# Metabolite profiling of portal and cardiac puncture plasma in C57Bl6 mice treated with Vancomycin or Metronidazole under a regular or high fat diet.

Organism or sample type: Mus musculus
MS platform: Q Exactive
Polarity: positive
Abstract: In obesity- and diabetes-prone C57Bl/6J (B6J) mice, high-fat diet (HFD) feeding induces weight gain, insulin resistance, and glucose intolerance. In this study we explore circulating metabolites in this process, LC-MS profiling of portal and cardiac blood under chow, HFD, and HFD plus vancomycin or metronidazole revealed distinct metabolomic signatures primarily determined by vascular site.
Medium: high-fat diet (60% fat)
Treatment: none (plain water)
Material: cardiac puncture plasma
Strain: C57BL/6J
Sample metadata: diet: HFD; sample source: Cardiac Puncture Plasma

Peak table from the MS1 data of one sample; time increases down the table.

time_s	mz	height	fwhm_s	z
363	139.020	2.3e5	3	-
363	202.215	6.2e5	3	1
363	434.154	5.5e5	3	1
363	463.812	2.2e5	3	-
363	597.746	1.7e5	3	-
363	353.220	1.7e6	3	1
363	773.154	5.6e5	3	1
363	96.769	2.7e5	3	-
363	391.072	1.9e5	3	1
364	409.063	1.2e6	3	1
364	391.281	2.6e5	71	1
364	510.355	2.1e5	7	-
364	306.240	2.0e5	3	1
364	563.724	2.3e5	7	3
364	171.148	5.1e5	75	-
364	285.186	3.1e5	2	-
364	491.008	1.7e5	4	3
365	163.132	6.8e5	70	-
365	425.037	4.4e5	4	1
365	510.690	1.7e5	6	3
365	544.713	1.7e5	7	3
365	637.463	6.5e5	3	2
365	246.093	2.0e5	2	-
365	295.285	7.3e5	1	-
365	137.045	3.9e5	1	-
365	297.282	3.2e5	2	-
365	420.175	2.6e5	3	-
365	364.118	2.1e5	1	-
365	100.111	1.7e5	65	-
365	544.378	2.5e5	5	-
365	183.091	2.0e5	3	-
366	638.466	1.9e5	3	-
366	124.086	4.8e5	29	-
366	432.277	1.4e6	4	1
366	231.115	7.0e5	65	1
366	202.052	4.6e5	4	-
367	477.167	3.8e5	3	1
368	274.089	8.1e5	3	1
368	430.227	4.8e5	3	1
368	628.324	4.4e5	3	1
368	300.287	3.8e5	4	1
368	228.096	1.9e6	4	1
368	250.078	1.6e6	6	1
368	364.118	2.3e5	1	-
368	137.045	2.2e5	4	-
368	171.185	1.7e5	34	-
369	206.080	2.4e5	4	1
369	136.075	2.0e5	4	1
369	623.448	1.8e5	4	2
369	245.088	4.1e5	3	-
369	258.107	1.8e5	4	-
369	75.099	2.4e5	26	-
370	516.299	1.1e6	6	1
370	102.127	6.9e5	28	1
370	276.197	4.2e5	3	1
370	173.077	3.4e5	5	1
370	292.225	2.1e5	3	1
370	144.981	2.1e6	23	-
370	146.979	1.3e6	16	-
370	101.070	4.6e5	18	-
370	139.122	1.9e5	9	-
370	264.078	8.9e5	3	-
370	203.052	5.1e5	1	-
370	124.075	2.1e5	3	-
371	274.181	2.1e6	3	1
371	86.059	7.8e5	3	-
371	364.118	5.3e5	1	-
371	132.047	2.3e5	3	-
371	342.136	2.1e5	1	-
371	280.073	1.9e5	2	-
371	286.153	1.9e5	1	-
371	187.143	1.8e5	2	-
371	257.155	2.8e5	2	-
371	659.978	2.3e5	2	-
371	365.103	7.9e5	2	1
371	103.053	6.4e5	1	-
371	189.122	3.1e5	2	-
371	238.051	2.2e5	1	-
371	79.023	1.7e5	1	-
372	255.078	1.4e6	2	1
372	232.062	1.1e6	3	-
372	353.097	2.5e5	1	-
372	227.058	1.9e5	1	-
372	79.023	2.4e5	3	-
372	474.202	6.5e5	3	1
372	354.135	6.3e5	2	-
372	91.052	2.0e5	1	-
372	343.121	9.0e5	2	-
372	105.063	4.3e5	2	-
373	369.381	9.1e5	2	-
373	107.048	1.1e6	2	-
373	77.037	1.3e6	4	-
373	91.053	4.1e5	2	-
374	105.064	2.4e6	2	-
374	160.130	9.0e5	3	-
374	118.064	2.4e6	4	-
374	208.042	1.8e6	4	-
374	246.071	1.0e6	3	-
374	91.053	8.4e5	2	-
375	78.045	2.5e6	2	-
375	408.450	9.0e5	3	-
375	123.060	1.8e6	1	-
375	640.541	1.8e6	3	-
375	332.060	1.7e6	3	-
375	160.133	1.6e6	3	-
376	105.064	1.4e6	1	-
376	144.080	1.0e6	3	-
376	126.065	1.5e6	1	-
377	163.132	1.1e6	1	-
377	248.166	9.9e5	2	-
377	681.487	4.7e5	4	-
378	167.047	2.7e6	4	-
378	376.048	2.5e6	3	-
378	127.021	2.2e6	4	-
378	398.030	1.6e6	4	-
378	127.018	1.2e6	3	-
378	144.981	1.1e6	12	-
378	143.048	8.0e5	3	-
378	252.033	2.0e5	2	-
378	523.045	1.3e6	4	-
378	773.070	7.6e5	3	-
378	628.071	6.7e5	2	-
378	273.017	6.0e5	3	-
378	333.124	4.5e5	1	-
378	211.061	4.2e5	1	-
378	83.060	4.1e5	18	-
378	309.179	4.3e5	2	-
379	319.109	3.6e5	3	-
379	681.989	3.0e5	1	-
379	103.053	2.9e5	1	-
379	278.209	2.1e5	2	-
379	140.999	3.3e5	20	-
379	278.123	3.2e5	3	-
379	129.020	2.9e5	2	-
379	400.026	2.0e5	2	-
379	152.106	2.3e6	3	1
379	130.158	8.5e5	9	1
379	467.294	2.4e5	3	-
379	640.539	1.9e5	2	-
379	195.122	1.0e6	18	-
379	464.310	3.2e5	2	-
379	143.154	1.7e5	7	-
380	124.086	4.8e5	6	-
380	341.081	2.3e5	2	-
380	286.272	5.1e5	3	1
380	123.091	2.0e5	11	-
380	196.153	2.0e5	5	-
380	114.091	1.8e5	5	-
380	204.040	1.1e6	5	-
380	169.985	9.4e5	3	-
380	524.272	3.9e5	2	-
380	122.096	3.3e5	16	-
380	457.310	2.4e5	3	-
380	199.041	2.1e5	3	-
380	146.153	1.8e5	3	-
381	151.096	6.1e5	18	-
381	141.065	2.6e5	2	-
381	142.158	1.9e5	3	-
381	257.094	3.5e5	4	-
381	240.179	2.3e5	4	-
381	146.979	7.9e5	8	-
381	173.164	6.6e5	4	1
381	451.087	4.1e5	3	-
381	605.919	2.0e5	3	2
382	476.304	1.2e6	4	1
382	438.295	5.2e5	3	1
382	132.101	3.9e5	4	-
382	349.047	1.8e5	2	-
382	327.065	1.7e6	4	1
382	423.268	7.7e5	3	1
382	239.147	4.3e5	17	-
382	220.107	3.7e5	3	-
382	87.055	2.0e5	5	-
382	508.337	1.9e5	2	-
382	130.060	1.7e5	5	-
383	255.078	3.2e5	3	-
383	221.090	1.9e5	3	-
383	455.331	1.8e5	3	-
383	548.272	2.9e5	3	1
383	135.101	2.3e5	14	-
383	481.259	1.8e5	2	1
383	528.295	2.0e5	3	-
383	160.075	1.1e6	3	1
383	216.084	7.8e5	20	1
383	177.101	5.9e5	3	-
383	300.199	2.3e5	17	-
383	175.086	2.0e5	3	-
384	560.324	1.3e6	6	-
384	607.140	2.1e5	3	-
384	565.279	4.5e5	5	1
384	296.093	2.2e5	3	-
384	203.052	7.5e5	5	-
384	121.064	7.3e5	2	1
384	104.061	5.9e5	3	-
384	138.090	3.9e5	4	-
384	226.052	2.5e6	5	1
384	604.141	2.2e6	3	1
384	425.078	1.7e6	4	1
384	626.122	6.1e5	3	1
384	524.272	4.0e5	4	-
